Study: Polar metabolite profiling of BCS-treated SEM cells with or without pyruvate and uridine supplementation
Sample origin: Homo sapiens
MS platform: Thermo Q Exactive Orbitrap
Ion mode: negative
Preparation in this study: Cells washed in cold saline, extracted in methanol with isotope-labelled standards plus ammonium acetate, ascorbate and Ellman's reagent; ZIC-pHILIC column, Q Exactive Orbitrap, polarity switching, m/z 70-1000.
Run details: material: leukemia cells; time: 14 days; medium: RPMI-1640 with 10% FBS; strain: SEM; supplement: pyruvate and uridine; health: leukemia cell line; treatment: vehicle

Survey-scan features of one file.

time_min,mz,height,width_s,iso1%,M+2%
0.15,166.054,4.7e5,28,-,-
0.50,272.883,1.3e5,60,-,-
0.69,194.906,4.2e5,74,-,-
0.74,116.928,2.8e5,79,-,-
0.76,195.906,6.6e4,68,-,-
1.21,93.019,6.5e4,16,-,-
1.49,166.054,4.8e5,58,-,-
1.65,93.019,7.7e4,19,-,-
1.68,865.509,3.3e5,8,47,-
1.68,867.523,2.1e5,8,54,-
1.68,821.536,1.4e5,6,-,-
1.68,869.537,1.2e5,6,44,-
1.68,675.283,7.9e4,5,30,-
1.70,581.372,7.2e4,6,44,-
1.70,484.305,1.1e6,6,26,4
1.70,747.521,1.1e6,7,-,-
1.70,775.555,4.7e5,7,-,-
1.70,534.302,2.8e5,6,-,-
1.70,819.522,1.9e5,8,50,-
1.70,465.305,1.7e5,6,45,-
1.70,773.539,1.5e5,6,-,-
1.70,647.249,1.2e5,6,32,-
1.70,595.387,8.0e4,6,75,-
1.70,673.266,7.9e4,3,-,-
1.72,456.275,1.4e5,5,-,-
1.72,619.219,1.3e5,6,28,-
1.73,836.551,8.4e5,7,69,-
1.73,810.533,7.5e5,7,55,-
1.73,834.532,6.7e5,7,84,-
1.73,838.567,6.6e5,6,56,30
1.73,812.548,4.4e5,6,56,-
1.73,393.769,4.0e5,6,-,-
1.73,98.398,3.7e5,7,-,-
1.73,857.524,2.3e5,7,-,-
1.73,909.555,1.7e5,6,-,-
1.73,594.380,1.1e5,6,55,-
1.73,392.761,1.0e5,3,-,-
1.73,462.257,8.0e4,4,-,-
1.73,337.312,6.9e4,3,-,-
1.74,668.285,8.4e4,4,-,-
